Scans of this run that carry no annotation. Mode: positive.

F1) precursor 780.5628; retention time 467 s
# major (above 25% of base peak)
780.5626
# moderate (5-25%)
524.3151, 538.3298
# minor (below 5%)
525.3249, 647.3661, 539.3402, 116.1163, 138.0283, 158.1326, 467.3058, 254.9661, 186.0568, 670.4569, 396.9155, 728.4988, 735.4927, 554.3731, 496.3329, 226.0535, 776.9240, 454.9692, 168.0423, 540.3365, 765.1170, 455.3014, 126.0279, 526.3162, 777.5698

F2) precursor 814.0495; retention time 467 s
# major (above 25% of base peak)
811.3115, 811.5615, 811.0607, 811.8132, 797.0484, 796.7985, 812.0632, 796.5472, 797.3015
# moderate (5-25%)
797.5514, 812.3089, 797.8012, 782.5408, 782.2922, 810.8088
# minor (below 5%)
782.7908, 647.3620, 810.5560, 797.1382, 811.1611, 670.4577, 793.0544, 782.0388, 793.2945, 811.4061, 435.2845, 769.9269, 474.3067

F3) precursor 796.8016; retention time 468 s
# major (above 25% of base peak)
796.7993
# moderate (5-25%)
782.2936, 782.5379, 782.0399, 782.7895, 793.5487, 647.3653, 793.2942
# minor (below 5%)
781.3320, 473.9756, 554.3691, 781.7418, 525.3484, 794.0431, 648.3652, 583.3892, 699.4771, 794.5259, 793.7779, 794.9372, 496.3322, 781.5442, 782.1390, 793.1620, 454.9636, 493.3289, 670.4567, 794.3506

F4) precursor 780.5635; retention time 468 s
# major (above 25% of base peak)
780.5632
# moderate (5-25%)
524.3177, 538.3353, 138.0304, 525.3218
# minor (below 5%)
539.3344, 144.0419, 168.0449, 186.0573, 126.0293, 647.3653, 116.1154, 226.0540, 169.0452, 776.9294, 778.9280, 629.3731, 284.0970, 244.0592, 104.9647, 777.1160, 186.9751, 583.8889, 641.4578, 204.0686, 416.2603, 240.9489, 510.3006

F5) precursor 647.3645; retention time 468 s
# major (above 25% of base peak)
647.3644
# moderate (5-25%)
608.4171, 609.4240
# minor (below 5%)
176.0459, 186.9759, 104.9631, 214.9521, 240.9513, 172.9604, 184.8700, 645.5615, 585.5289, 247.1131

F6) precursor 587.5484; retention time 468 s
# major (above 25% of base peak)
587.5494, 519.2578
# moderate (5-25%)
520.2588, 172.9602
# minor (below 5%)
104.9637, 186.9752, 184.8692, 521.2628, 585.4739, 584.3086, 497.2787, 123.0931, 176.0532, 277.1350, 514.4570

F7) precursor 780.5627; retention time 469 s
# major (above 25% of base peak)
780.5617
# moderate (5-25%)
524.3170, 538.3340
# minor (below 5%)
525.3192, 138.0301, 126.0292, 168.0453, 539.3362, 204.0706, 186.0583, 647.3663, 496.3198, 144.0424, 226.0556, 116.1178, 510.2920, 554.3694, 778.5236, 526.3252, 770.1358, 240.9488, 493.9901, 540.3412, 98.0317, 254.9635, 532.0209, 551.3655, 496.8248

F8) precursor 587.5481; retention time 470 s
# major (above 25% of base peak)
587.5477, 519.2582
# moderate (5-25%)
520.2607
# minor (below 5%)
585.4551, 172.9584, 186.9757, 254.9689, 107.9404, 104.9629, 176.0446, 585.5271, 214.9520, 521.2613, 176.9914, 200.9388, 175.0082

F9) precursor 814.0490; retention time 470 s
# major (above 25% of base peak)
811.5602, 811.3100, 811.8104, 811.0589, 796.8002, 797.0506, 812.0626, 796.5489, 797.3030
# moderate (5-25%)
797.5502, 812.3188, 797.7985, 782.5360
# minor (below 5%)
782.2936, 810.5490, 810.8028, 811.1719, 811.2233, 811.4310, 782.0294, 783.0358, 798.0469, 811.9527, 240.9509, 810.9664, 810.7436, 474.3028, 793.7961

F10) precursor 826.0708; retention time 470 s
# major (above 25% of base peak)
826.0704, 811.3096, 811.5629, 822.5717, 811.8112, 822.3147, 822.8166, 811.0566, 782.2898, 782.5417, 812.0646
# moderate (5-25%)
782.7895, 823.0681, 796.8005, 808.0543, 807.5526, 686.4456, 797.0472, 812.3046, 796.5514, 823.3351, 782.0460, 823.5567, 797.2910, 822.0618, 807.8121, 797.5536, 240.9530

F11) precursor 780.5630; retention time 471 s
# major (above 25% of base peak)
780.5641
# moderate (5-25%)
524.3178, 538.3365
# minor (below 5%)
525.3158, 525.3490, 138.0302, 126.0291, 539.3398, 168.0447, 204.0700, 226.0578, 116.1173, 583.3859, 254.9738, 769.9330, 525.8614, 172.9592, 284.0994, 729.5056, 570.7132, 186.0564, 778.9362, 778.5320, 244.0638, 554.3772, 526.3395, 473.9837, 699.9899

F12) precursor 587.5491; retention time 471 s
# major (above 25% of base peak)
587.5477, 519.2576
# moderate (5-25%)
520.2654, 172.9586, 585.5338
# minor (below 5%)
104.9641, 132.9635, 585.4261, 184.8674, 585.4666, 176.0463, 186.9752, 158.9468, 362.1796, 521.2692, 148.9024, 371.1423, 529.3705, 128.9262, 474.3026

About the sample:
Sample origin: Paenibacillus
MS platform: impact HD
Sample: time: 48 h; medium: Nutrient Broth; material: bacterial culture extract
Study: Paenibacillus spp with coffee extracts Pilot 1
